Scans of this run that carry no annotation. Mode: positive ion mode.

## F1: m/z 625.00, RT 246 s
    (84.960,18)
    (91.054,22)
    (112.112,45)
    (121.065,20)
    (123.042,18)
    (123.081,25)
    (149.024,19)
    (164.107,23)
    (181.084,37)
    (183.063,20)
    (200.072,18)
    (253.141,17)
    (341.158,33)
    (475.325,41)
    (565.283,100)
    (566.287,24)
    (619.415,52)
    (620.418,17)

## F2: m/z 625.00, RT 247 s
    (91.054,17)
    (112.112,43)
    (121.065,18)
    (123.042,16)
    (123.081,24)
    (149.024,21)
    (164.108,20)
    (181.084,37)
    (183.063,18)
    (279.095,15)
    (293.137,15)
    (297.167,15)
    (341.159,29)
    (475.326,58)
    (565.283,100)
    (566.287,25)
    (619.415,61)
    (620.417,20)

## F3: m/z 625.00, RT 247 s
    (91.055,15)
    (112.112,38)
    (121.065,15)
    (123.042,15)
    (123.081,20)
    (149.024,19)
    (164.108,18)
    (181.084,32)
    (183.064,16)
    (283.152,18)
    (297.168,14)
    (341.158,21)
    (475.326,62)
    (476.329,14)
    (565.284,100)
    (566.289,26)
    (619.416,46)
    (620.417,14)

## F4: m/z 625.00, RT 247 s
    (91.055,12)
    (112.112,29)
    (121.065,12)
    (123.042,12)
    (123.081,16)
    (149.024,15)
    (164.107,13)
    (181.084,28)
    (183.064,14)
    (253.142,11)
    (279.095,11)
    (283.152,16)
    (341.158,17)
    (475.325,60)
    (476.329,13)
    (565.283,100)
    (566.287,24)
    (619.415,29)

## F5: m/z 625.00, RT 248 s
    (91.055,10)
    (112.112,24)
    (123.042,10)
    (123.081,14)
    (149.024,13)
    (164.107,11)
    (181.084,26)
    (183.063,11)
    (253.141,10)
    (277.105,9)
    (283.152,14)
    (305.137,9)
    (341.157,11)
    (475.325,55)
    (476.328,14)
    (565.283,100)
    (566.286,24)
    (619.414,14)

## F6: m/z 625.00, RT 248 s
    (112.112,24)
    (121.065,11)
    (123.042,11)
    (123.081,14)
    (149.023,13)
    (164.107,12)
    (181.084,29)
    (183.064,13)
    (253.141,11)
    (277.105,12)
    (283.152,14)
    (305.137,10)
    (313.162,12)
    (341.158,14)
    (475.325,63)
    (476.328,16)
    (565.283,100)
    (566.286,25)

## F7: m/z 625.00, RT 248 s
    (91.055,12)
    (112.113,29)
    (123.042,14)
    (123.081,16)
    (149.024,15)
    (164.108,14)
    (181.084,38)
    (183.064,16)
    (253.141,14)
    (277.105,16)
    (293.137,13)
    (305.137,16)
    (313.162,15)
    (341.158,17)
    (475.326,100)
    (476.329,26)
    (565.284,96)
    (566.286,24)

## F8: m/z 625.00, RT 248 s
    (112.112,21)
    (123.042,11)
    (123.080,12)
    (149.024,12)
    (164.108,10)
    (181.084,30)
    (183.063,12)
    (209.079,9)
    (253.141,12)
    (277.106,12)
    (293.136,12)
    (305.137,13)
    (313.163,13)
    (341.158,13)
    (475.326,100)
    (476.328,24)
    (565.283,42)
    (566.288,11)

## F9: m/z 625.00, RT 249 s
    (91.054,9)
    (112.113,20)
    (123.042,11)
    (123.081,12)
    (149.024,11)
    (164.108,10)
    (181.084,29)
    (183.064,12)
    (253.141,16)
    (255.121,8)
    (277.106,9)
    (293.137,13)
    (305.136,10)
    (313.162,13)
    (341.158,14)
    (475.326,100)
    (476.329,24)
    (565.284,11)

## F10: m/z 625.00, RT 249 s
    (91.055,11)
    (112.113,29)
    (121.066,13)
    (123.042,14)
    (123.081,17)
    (149.024,16)
    (164.107,14)
    (181.084,41)
    (183.063,15)
    (253.141,23)
    (255.122,10)
    (277.105,11)
    (279.099,12)
    (293.137,18)
    (313.163,21)
    (341.158,20)
    (475.326,100)
    (476.329,24)

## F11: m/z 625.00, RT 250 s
    (91.055,20)
    (112.112,46)
    (121.065,22)
    (123.042,26)
    (123.081,29)
    (149.024,30)
    (164.108,23)
    (181.084,74)
    (183.063,29)
    (253.140,34)
    (283.152,19)
    (293.137,31)
    (297.168,20)
    (313.162,37)
    (341.158,31)
    (475.326,100)
    (476.329,23)
    (525.287,27)

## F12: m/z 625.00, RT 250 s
    (91.054,25)
    (112.112,66)
    (121.065,33)
    (123.042,35)
    (123.081,41)
    (149.023,43)
    (164.108,39)
    (181.084,100)
    (183.064,37)
    (253.142,44)
    (277.106,26)
    (283.152,32)
    (293.137,47)
    (297.167,27)
    (313.163,53)
    (341.158,40)
    (475.326,78)
    (525.288,94)

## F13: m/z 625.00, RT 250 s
    (91.055,15)
    (112.112,35)
    (121.065,17)
    (123.042,17)
    (123.081,20)
    (149.024,28)
    (164.107,21)
    (181.084,44)
    (183.063,19)
    (253.141,15)
    (283.152,15)
    (293.137,26)
    (313.162,20)
    (341.158,19)
    (475.325,16)
    (525.288,100)
    (526.292,23)
    (539.267,14)

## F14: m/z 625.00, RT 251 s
    (91.055,8)
    (112.112,20)
    (121.065,9)
    (123.042,9)
    (123.081,12)
    (149.024,22)
    (164.107,12)
    (181.084,22)
    (183.063,10)
    (279.097,8)
    (291.086,8)
    (293.136,17)
    (313.162,9)
    (341.159,12)
    (355.172,8)
    (525.288,100)
    (526.292,23)
    (539.267,10)

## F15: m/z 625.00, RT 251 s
    (91.055,5)
    (112.112,14)
    (121.065,6)
    (123.080,7)
    (149.023,17)
    (164.107,7)
    (181.084,11)
    (183.063,7)
    (267.120,5)
    (277.105,5)
    (291.084,6)
    (293.137,13)
    (341.158,8)
    (355.172,5)
    (525.288,100)
    (526.292,22)
    (539.267,8)
    (541.262,6)

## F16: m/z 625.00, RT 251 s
    (91.055,4)
    (112.112,10)
    (123.081,6)
    (149.024,13)
    (164.108,5)
    (181.085,8)
    (183.063,5)
    (277.105,4)
    (291.085,4)
    (293.137,12)
    (341.159,7)
    (355.173,5)
    (377.215,5)
    (525.288,100)
    (526.292,22)
    (527.293,4)
    (539.267,7)
    (541.261,6)

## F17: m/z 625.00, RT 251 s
    (91.055,4)
    (112.112,9)
    (123.081,5)
    (133.088,4)
    (149.024,9)
    (164.107,4)
    (181.084,6)
    (183.064,4)
    (277.105,4)
    (293.137,12)
    (341.158,7)
    (355.173,5)
    (377.214,5)
    (525.288,100)
    (526.292,22)
    (527.293,4)
    (539.268,6)
    (541.262,6)

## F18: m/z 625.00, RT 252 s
    (91.054,4)
    (112.112,10)
    (123.081,5)
    (133.087,4)
    (149.023,7)
    (181.084,6)
    (183.063,4)
    (253.142,4)
    (277.106,5)
    (293.137,11)
    (341.158,7)
    (355.173,6)
    (377.215,5)
    (525.288,100)
    (526.292,22)
    (527.292,4)
    (539.267,6)
    (541.262,6)

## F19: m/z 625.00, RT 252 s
    (91.055,4)
    (112.112,9)
    (123.081,5)
    (133.087,5)
    (149.024,6)
    (181.084,6)
    (183.064,4)
    (253.141,5)
    (277.106,5)
    (293.137,10)
    (341.159,8)
    (355.173,5)
    (377.215,5)
    (525.288,100)
    (526.292,22)
    (527.294,4)
    (539.268,6)
    (541.262,6)

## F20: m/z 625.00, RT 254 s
    (112.112,9)
    (123.081,5)
    (133.087,5)
    (149.023,7)
    (181.084,5)
    (253.141,5)
    (293.136,4)
    (335.111,4)
    (341.159,8)
    (355.174,5)
    (377.215,8)
    (391.194,5)
    (525.288,100)
    (526.292,22)
    (527.293,4)
    (539.267,11)
    (541.263,6)
    (620.399,7)

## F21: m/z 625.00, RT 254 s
    (91.054,8)
    (112.113,20)
    (123.081,11)
    (149.023,20)
    (181.084,10)
    (183.064,8)
    (253.141,8)
    (293.136,9)
    (335.111,11)
    (341.158,15)
    (355.172,10)
    (377.214,13)
    (391.193,12)
    (525.288,100)
    (526.292,23)
    (539.267,14)
    (609.309,9)
    (620.399,15)

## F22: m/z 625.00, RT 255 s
    (112.112,50)
    (123.080,26)
    (149.024,61)
    (181.084,25)
    (193.084,19)
    (253.141,20)
    (291.120,19)
    (293.137,21)
    (335.111,24)
    (341.158,33)
    (355.173,21)
    (377.214,32)
    (391.194,29)
    (525.288,100)
    (526.292,21)
    (539.267,19)
    (609.309,34)
    (620.400,32)

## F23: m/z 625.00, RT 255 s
    (112.112,59)
    (121.029,29)
    (123.080,30)
    (149.024,100)
    (181.084,35)
    (183.064,27)
    (193.084,26)
    (291.120,25)
    (293.136,30)
    (335.111,30)
    (341.157,31)
    (355.173,25)
    (377.215,46)
    (391.193,37)
    (421.240,28)
    (525.287,40)
    (609.308,56)
    (620.398,39)

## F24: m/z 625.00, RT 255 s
    (112.112,43)
    (121.029,32)
    (123.081,23)
    (149.024,100)
    (181.084,27)
    (183.063,21)
    (193.084,20)
    (204.981,26)
    (291.121,20)
    (293.136,22)
    (335.111,20)
    (355.173,22)
    (377.215,41)
    (391.193,24)
    (411.199,21)
    (421.241,21)
    (609.309,52)
    (620.400,30)

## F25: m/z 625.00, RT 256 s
    (112.112,32)
    (121.029,34)
    (123.081,16)
    (149.024,100)
    (181.084,24)
    (183.063,17)
    (204.981,29)
    (207.066,18)
    (209.079,16)
    (223.094,17)
    (293.136,16)
    (355.173,18)
    (357.019,15)
    (377.215,33)
    (391.193,17)
    (411.199,22)
    (609.309,42)
    (620.399,28)

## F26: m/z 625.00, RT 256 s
    (112.112,26)
    (121.029,34)
    (149.024,100)
    (181.084,20)
    (183.064,16)
    (204.981,29)
    (207.066,18)
    (209.079,14)
    (223.094,14)
    (355.173,15)
    (357.019,17)
    (363.069,15)
    (365.123,19)
    (377.214,21)
    (411.199,19)
    (429.049,15)
    (609.309,37)
    (620.399,27)

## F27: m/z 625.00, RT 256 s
    (112.113,23)
    (121.029,33)
    (149.024,100)
    (181.084,21)
    (183.063,16)
    (204.982,30)
    (207.066,18)
    (223.095,15)
    (355.174,16)
    (357.019,19)
    (363.069,15)
    (365.122,37)
    (377.214,15)
    (385.973,16)
    (411.199,18)
    (429.050,18)
    (609.310,36)
    (620.400,31)

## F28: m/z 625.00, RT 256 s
    (112.112,21)
    (121.029,33)
    (149.024,100)
    (181.084,19)
    (183.063,15)
    (204.981,29)
    (207.066,18)
    (223.095,15)
    (355.174,15)
    (357.019,18)
    (363.069,16)
    (365.121,54)
    (385.972,15)
    (411.198,15)
    (429.049,18)
    (475.325,23)
    (609.309,35)
    (620.399,33)

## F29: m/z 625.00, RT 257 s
    (112.112,20)
    (121.029,33)
    (149.024,100)
    (181.084,18)
    (183.064,15)
    (204.981,30)
    (207.066,17)
    (223.095,15)
    (355.173,14)
    (357.019,19)
    (363.069,14)
    (365.121,70)
    (385.972,15)
    (429.049,18)
    (475.326,73)
    (476.328,20)
    (609.310,40)
    (620.399,36)

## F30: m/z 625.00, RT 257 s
    (112.112,10)
    (121.029,18)
    (149.023,54)
    (181.084,9)
    (183.063,8)
    (204.981,16)
    (207.066,9)
    (291.121,9)
    (357.019,10)
    (363.069,8)
    (365.121,45)
    (385.972,8)
    (411.199,8)
    (429.049,10)
    (475.325,100)
    (476.328,26)
    (609.309,26)
    (620.399,19)

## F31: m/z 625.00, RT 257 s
    (112.112,8)
    (121.029,18)
    (149.024,54)
    (181.084,8)
    (204.981,16)
    (207.066,10)
    (291.121,9)
    (357.018,11)
    (363.069,10)
    (365.121,45)
    (385.971,9)
    (429.049,11)
    (453.343,11)
    (475.325,100)
    (476.328,22)
    (609.309,29)
    (610.313,8)
    (620.398,16)

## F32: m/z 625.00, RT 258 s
    (112.112,4)
    (121.029,9)
    (149.024,28)
    (181.084,4)
    (204.981,8)
    (207.066,5)
    (291.121,4)
    (320.222,4)
    (357.019,6)
    (363.069,7)
    (365.121,21)
    (385.972,5)
    (429.049,6)
    (453.344,8)
    (475.325,100)
    (476.330,21)
    (609.309,13)
    (620.399,7)

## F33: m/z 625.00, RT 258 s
    (121.029,7)
    (149.024,19)
    (204.981,5)
    (207.066,3)
    (320.222,3)
    (357.019,3)
    (363.069,6)
    (365.121,13)
    (385.972,3)
    (429.049,4)
    (453.343,7)
    (475.326,100)
    (476.329,22)
    (477.333,3)
    (491.296,3)
    (508.299,3)
    (609.309,6)
    (620.399,5)

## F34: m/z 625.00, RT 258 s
    (121.028,4)
    (149.024,13)
    (204.981,4)
    (207.066,2)
    (230.191,2)
    (320.222,3)
    (357.018,2)
    (363.069,5)
    (365.121,9)
    (429.049,2)
    (453.344,7)
    (475.325,100)
    (476.328,22)
    (477.329,3)
    (491.296,2)
    (508.299,2)
    (609.309,3)
    (620.398,5)

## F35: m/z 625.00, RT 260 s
    (149.024,1)
    (209.165,1)
    (210.151,1)
    (365.121,5)
    (435.332,3)
    (453.343,10)
    (454.346,3)
    (475.325,100)
    (476.328,24)
    (477.328,2)
    (491.297,2)

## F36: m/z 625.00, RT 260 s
    (112.112,1)
    (149.024,2)
    (204.981,2)
    (279.119,2)
    (365.121,12)
    (366.125,2)
    (435.333,2)
    (453.344,5)
    (454.346,1)
    (475.325,100)
    (476.329,24)
    (477.331,3)
    (491.296,1)
    (569.314,5)
    (570.317,1)
    (620.399,2)

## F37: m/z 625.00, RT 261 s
    (112.112,2)
    (149.024,4)
    (181.084,2)
    (204.981,4)
    (279.119,3)
    (357.019,1)
    (365.121,13)
    (366.125,2)
    (385.972,2)
    (453.344,4)
    (475.325,100)
    (476.328,22)
    (477.332,4)
    (508.299,3)
    (569.314,12)
    (570.317,3)
    (620.399,5)
    (621.402,1)

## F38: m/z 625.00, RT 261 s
    (112.112,8)
    (149.024,15)
    (181.084,8)
    (204.981,14)
    (279.119,12)
    (357.018,6)
    (365.121,27)
    (385.971,7)
    (411.199,6)
    (429.048,6)
    (453.342,6)
    (475.325,100)
    (476.328,24)
    (508.299,13)
    (569.313,60)
    (570.317,15)
    (620.399,20)
    (621.401,6)

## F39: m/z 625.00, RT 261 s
    (112.112,12)
    (149.024,22)
    (181.084,12)
    (204.981,23)
    (279.119,17)
    (291.121,9)
    (357.019,10)
    (365.122,20)
    (385.972,10)
    (411.199,9)
    (429.049,9)
    (475.325,57)
    (476.329,14)
    (508.299,18)
    (569.314,100)
    (570.317,26)
    (620.399,27)
    (621.402,9)

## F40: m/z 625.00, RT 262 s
    (112.112,11)
    (149.024,25)
    (181.084,12)
    (184.133,9)
    (204.981,24)
    (279.119,19)
    (291.121,12)
    (357.019,11)
    (363.069,10)
    (365.124,11)
    (385.972,12)
    (411.199,10)
    (429.049,10)
    (475.325,21)
    (508.299,14)
    (569.314,100)
    (570.317,25)
    (620.400,28)

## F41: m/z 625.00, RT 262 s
    (112.112,12)
    (149.024,27)
    (181.084,12)
    (184.134,12)
    (204.981,27)
    (217.106,8)
    (279.120,18)
    (291.121,10)
    (357.020,13)
    (363.069,12)
    (385.972,14)
    (411.198,9)
    (429.050,13)
    (508.299,11)
    (569.314,100)
    (570.318,25)
    (620.400,28)
    (621.402,9)

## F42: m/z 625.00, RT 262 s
    (112.112,9)
    (149.023,23)
    (167.034,7)
    (181.083,9)
    (184.133,13)
    (204.981,23)
    (279.120,17)
    (296.148,8)
    (357.018,11)
    (363.068,11)
    (385.971,12)
    (411.198,7)
    (429.049,12)
    (508.299,9)
    (569.314,100)
    (570.317,25)
    (585.287,8)
    (620.399,20)

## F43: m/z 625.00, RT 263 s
    (112.112,6)
    (149.024,15)
    (181.084,6)
    (184.133,9)
    (204.981,14)
    (279.120,13)
    (296.148,5)
    (357.019,7)
    (363.069,8)
    (385.972,7)
    (411.199,6)
    (429.049,7)
    (508.299,7)
    (569.314,100)
    (570.317,25)
    (571.319,6)
    (585.288,8)
    (620.399,11)

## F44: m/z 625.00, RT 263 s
    (112.113,5)
    (149.023,11)
    (181.084,4)
    (184.133,8)
    (204.981,10)
    (217.106,4)
    (279.120,12)
    (357.019,5)
    (363.069,6)
    (385.972,5)
    (411.199,5)
    (429.050,5)
    (508.299,6)
    (569.314,100)
    (570.317,25)
    (571.320,6)
    (585.288,9)
    (620.399,7)

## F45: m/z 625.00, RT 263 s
    (77.039,6)
    (112.112,8)
    (149.024,12)
    (166.123,5)
    (181.084,5)
    (184.134,11)
    (204.982,9)
    (217.106,6)
    (279.120,14)
    (284.223,5)
    (363.069,7)
    (508.302,5)
    (569.316,100)
    (570.319,25)
    (571.322,5)
    (583.295,5)
    (585.290,8)
    (620.401,7)

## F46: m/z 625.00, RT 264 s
    (112.112,7)
    (149.024,11)
    (166.123,7)
    (181.084,7)
    (184.134,14)
    (204.981,8)
    (217.105,11)
    (279.120,17)
    (284.223,6)
    (363.069,9)
    (365.123,7)
    (411.199,6)
    (569.314,100)
    (570.318,24)
    (571.319,5)
    (583.293,10)
    (585.289,8)
    (620.399,11)

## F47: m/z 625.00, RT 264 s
    (112.112,15)
    (123.081,10)
    (149.023,17)
    (166.122,16)
    (181.084,13)
    (183.063,8)
    (184.133,33)
    (217.105,24)
    (279.119,24)
    (284.222,15)
    (363.068,16)
    (365.122,15)
    (411.198,9)
    (569.314,100)
    (570.317,24)
    (583.293,15)
    (585.289,8)
    (620.399,19)

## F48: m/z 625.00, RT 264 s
    (112.112,29)
    (121.097,16)
    (123.080,20)
    (149.024,33)
    (166.123,49)
    (181.084,25)
    (183.063,17)
    (184.133,100)
    (202.144,17)
    (217.105,42)
    (279.119,37)
    (284.222,45)
    (363.068,43)
    (365.122,24)
    (569.314,92)
    (570.318,22)
    (583.294,18)
    (620.399,30)

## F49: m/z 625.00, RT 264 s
    (112.112,20)
    (123.081,13)
    (149.024,24)
    (166.123,47)
    (181.084,15)
    (183.063,11)
    (184.133,100)
    (185.136,11)
    (202.144,17)
    (209.079,10)
    (217.105,18)
    (279.118,18)
    (284.222,45)
    (341.159,11)
    (363.068,39)
    (421.241,10)
    (569.314,22)
    (620.399,13)

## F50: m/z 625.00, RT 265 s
    (91.054,9)
    (112.112,18)
    (121.099,10)
    (123.081,12)
    (149.024,22)
    (166.123,49)
    (181.084,15)
    (183.064,10)
    (184.133,100)
    (185.136,11)
    (202.144,17)
    (255.120,9)
    (279.118,14)
    (284.223,46)
    (296.148,9)
    (341.158,9)
    (363.068,41)
    (421.241,10)

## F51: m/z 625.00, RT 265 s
    (112.112,23)
    (123.081,15)
    (149.024,25)
    (166.123,49)
    (181.084,18)
    (183.063,12)
    (184.133,100)
    (185.136,11)
    (202.144,18)
    (209.078,10)
    (255.121,10)
    (279.117,18)
    (284.223,47)
    (296.149,11)
    (341.158,12)
    (363.069,44)
    (421.241,15)
    (449.309,11)

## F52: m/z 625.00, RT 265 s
    (112.112,40)
    (123.081,25)
    (149.024,34)
    (166.123,50)
    (181.084,31)
    (183.063,21)
    (184.133,100)
    (202.145,18)
    (209.079,19)
    (227.060,17)
    (255.121,20)
    (273.167,18)
    (279.118,23)
    (284.223,49)
    (341.158,21)
    (363.068,53)
    (421.241,33)
    (449.310,27)

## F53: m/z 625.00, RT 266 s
    (112.112,75)
    (123.080,47)
    (149.024,49)
    (166.123,49)
    (181.084,62)
    (183.063,45)
    (184.134,100)
    (209.079,39)
    (227.060,38)
    (255.120,41)
    (273.168,38)
    (279.117,46)
    (284.222,46)
    (341.158,46)
    (363.069,66)
    (421.241,75)
    (435.220,41)
    (449.309,85)

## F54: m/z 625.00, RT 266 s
    (112.112,76)
    (123.042,29)
    (123.081,48)
    (149.024,33)
    (181.084,56)
    (183.063,41)
    (184.133,40)
    (209.078,38)
    (227.060,32)
    (255.121,39)
    (273.167,41)
    (279.118,44)
    (311.184,29)
    (313.161,31)
    (341.159,45)
    (421.241,67)
    (435.220,42)
    (449.310,100)

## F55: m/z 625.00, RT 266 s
    (112.112,82)
    (115.055,27)
    (123.042,29)
    (123.081,47)
    (149.024,26)
    (181.084,61)
    (183.063,42)
    (209.079,35)
    (255.121,39)
    (273.167,46)
    (279.119,40)
    (311.182,29)
    (313.162,34)
    (341.158,39)
    (421.241,58)
    (435.221,44)
    (449.310,100)
    (450.313,25)

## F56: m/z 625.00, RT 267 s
    (91.055,27)
    (112.112,100)
    (123.042,30)
    (123.081,50)
    (181.084,75)
    (183.063,48)
    (209.079,32)
    (255.121,45)
    (273.167,43)
    (279.118,64)
    (311.183,30)
    (313.162,42)
    (341.158,38)
    (381.189,28)
    (387.199,27)
    (421.240,55)
    (435.219,41)
    (449.310,94)

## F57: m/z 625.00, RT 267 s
    (112.112,100)
    (121.065,26)
    (123.042,31)
    (123.081,50)
    (181.084,71)
    (183.064,48)
    (209.079,28)
    (237.110,28)
    (255.121,43)
    (273.167,35)
    (279.118,65)
    (311.183,32)
    (313.161,43)
    (341.159,31)
    (387.200,27)
    (421.241,57)
    (435.220,38)
    (449.310,65)

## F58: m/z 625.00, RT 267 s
    (91.055,27)
    (112.112,100)
    (123.041,31)
    (123.081,48)
    (181.084,76)
    (183.063,50)
    (237.110,31)
    (255.121,47)
    (273.167,28)
    (279.117,68)
    (311.182,33)
    (313.161,43)
    (341.160,28)
    (347.204,30)
    (387.198,28)
    (421.241,74)
    (435.219,33)
    (449.310,45)

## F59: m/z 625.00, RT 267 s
    (112.112,100)
    (123.042,31)
    (123.080,44)
    (181.084,74)
    (183.063,49)
    (237.110,32)
    (255.121,47)
    (273.168,31)
    (279.118,50)
    (311.183,34)
    (313.162,43)
    (329.158,31)
    (347.204,28)
    (381.188,28)
    (387.199,29)
    (421.240,72)
    (435.219,28)
    (449.309,32)

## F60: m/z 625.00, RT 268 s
    (112.112,100)
    (123.042,35)
    (123.081,49)
    (181.084,77)
    (183.063,52)
    (237.111,31)
    (255.121,53)
    (273.167,46)
    (279.120,37)
    (311.182,38)
    (313.163,42)
    (329.158,34)
    (381.187,30)
    (387.198,31)
    (411.199,34)
    (421.240,71)
    (435.220,32)
    (449.309,36)

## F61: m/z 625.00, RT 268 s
    (112.113,100)
    (123.042,35)
    (123.081,52)
    (181.084,76)
    (183.063,59)
    (209.079,28)
    (255.121,53)
    (273.168,67)
    (311.183,37)
    (313.163,36)
    (329.158,42)
    (337.162,30)
    (381.188,31)
    (387.199,40)
    (411.200,35)
    (421.240,61)
    (435.220,32)
    (449.310,51)

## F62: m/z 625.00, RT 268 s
    (112.112,93)
    (121.065,31)
    (123.042,35)
    (123.081,52)
    (181.084,68)
    (183.063,49)
    (255.120,53)
    (273.167,100)
    (296.148,30)
    (311.182,32)
    (329.158,46)
    (341.158,31)
    (387.199,35)
    (411.198,31)
    (421.241,52)
    (435.219,33)
    (449.309,67)
    (588.409,35)

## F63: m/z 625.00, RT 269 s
    (112.112,72)
    (123.080,36)
    (149.024,24)
    (164.107,23)
    (181.084,45)
    (183.063,35)
    (255.121,39)
    (273.167,100)
    (296.148,27)
    (311.183,27)
    (329.158,35)
    (337.162,23)
    (341.158,25)
    (387.198,28)
    (421.241,40)
    (435.219,26)
    (449.309,53)
    (588.410,40)

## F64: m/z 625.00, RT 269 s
    (112.112,60)
    (123.042,20)
    (123.081,30)
    (181.084,34)
    (183.063,28)
    (209.079,20)
    (255.121,31)
    (273.168,100)
    (296.149,28)
    (311.182,23)
    (329.159,34)
    (341.158,23)
    (387.199,24)
    (421.241,41)
    (435.220,24)
    (449.309,36)
    (588.409,40)
    (613.341,35)

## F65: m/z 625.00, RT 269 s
    (112.112,56)
    (123.081,29)
    (181.084,32)
    (183.064,28)
    (209.080,21)
    (255.120,27)
    (273.168,100)
    (296.148,29)
    (311.183,22)
    (329.158,29)
    (335.112,23)
    (387.200,20)
    (421.240,55)
    (435.220,27)
    (449.310,20)
    (588.410,47)
    (613.340,76)
    (614.343,20)

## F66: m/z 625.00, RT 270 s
    (112.113,44)
    (123.081,22)
    (164.108,16)
    (181.084,23)
    (183.064,20)
    (255.121,22)
    (273.168,78)
    (296.148,19)
    (311.182,17)
    (329.159,23)
    (335.111,16)
    (341.158,16)
    (387.199,16)
    (421.241,49)
    (435.220,24)
    (588.410,48)
    (613.341,100)
    (614.344,28)

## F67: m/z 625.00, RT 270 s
    (112.112,26)
    (123.081,14)
    (149.024,10)
    (181.084,16)
    (183.063,12)
    (209.079,10)
    (255.121,14)
    (273.168,54)
    (295.151,10)
    (329.157,11)
    (335.112,10)
    (341.158,10)
    (421.241,32)
    (435.219,16)
    (588.410,44)
    (589.413,14)
    (613.340,100)
    (614.344,28)

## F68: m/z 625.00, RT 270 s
    (112.112,21)
    (121.065,7)
    (123.081,11)
    (149.024,8)
    (181.084,12)
    (183.063,10)
    (255.121,10)
    (273.168,45)
    (295.152,8)
    (329.158,7)
    (341.159,8)
    (387.199,8)
    (421.241,21)
    (435.220,12)
    (588.410,39)
    (589.413,12)
    (613.341,100)
    (614.345,27)

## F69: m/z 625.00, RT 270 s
    (112.112,15)
    (123.081,10)
    (149.024,7)
    (181.084,11)
    (183.064,9)
    (209.078,7)
    (255.121,9)
    (273.168,39)
    (295.152,7)
    (341.159,7)
    (387.200,7)
    (421.241,17)
    (435.220,8)
    (588.410,31)
    (589.413,9)
    (613.341,100)
    (614.344,27)
    (615.346,6)

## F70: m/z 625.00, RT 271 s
    (112.112,15)
    (123.081,9)
    (149.024,6)
    (181.084,9)
    (183.064,8)
    (209.079,6)
    (255.121,7)
    (273.168,35)
    (295.152,6)
    (327.178,6)
    (387.199,6)
    (421.240,14)
    (435.219,6)
    (588.409,22)
    (589.412,7)
    (613.340,100)
    (614.344,27)
    (615.347,6)

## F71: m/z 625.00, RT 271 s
    (112.112,12)
    (123.042,5)
    (123.081,7)
    (149.024,6)
    (181.084,8)
    (183.063,6)
    (207.066,5)
    (255.122,6)
    (273.168,34)
    (295.152,5)
    (327.179,6)
    (387.199,6)
    (411.200,5)
    (421.241,10)
    (588.409,12)
    (613.341,100)
    (614.345,27)
    (615.347,6)

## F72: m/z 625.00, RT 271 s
    (112.112,9)
    (123.081,5)
    (133.088,5)
    (149.024,5)
    (181.085,6)
    (183.063,5)
    (207.066,4)
    (255.122,4)
    (273.168,25)
    (327.178,4)
    (387.200,4)
    (421.111,4)
    (421.241,5)
    (588.409,4)
    (591.359,4)
    (613.341,100)
    (614.344,28)
    (615.346,6)

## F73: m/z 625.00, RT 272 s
    (112.112,6)
    (123.081,3)
    (133.087,4)
    (149.024,4)
    (181.085,4)
    (183.064,3)
    (255.121,3)
    (273.168,17)
    (327.179,3)
    (335.112,3)
    (387.200,3)
    (421.111,3)
    (591.359,4)
    (608.384,2)
    (613.341,100)
    (613.591,3)
    (614.344,27)
    (615.346,7)

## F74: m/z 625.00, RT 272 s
    (112.112,6)
    (121.065,3)
    (123.081,3)
    (133.087,4)
    (149.024,4)
    (164.108,2)
    (181.084,4)
    (183.063,3)
    (207.066,3)
    (255.121,3)
    (273.168,14)
    (421.112,3)
    (591.359,4)
    (608.387,2)
    (613.341,100)
    (613.591,4)
    (614.345,28)
    (615.346,6)

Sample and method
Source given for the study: cover crops
Method: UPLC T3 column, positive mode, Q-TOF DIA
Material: root exudate
Setting: hydroponic
Data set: CoverCrop RootExudates LCMS/MS DIA
Accession: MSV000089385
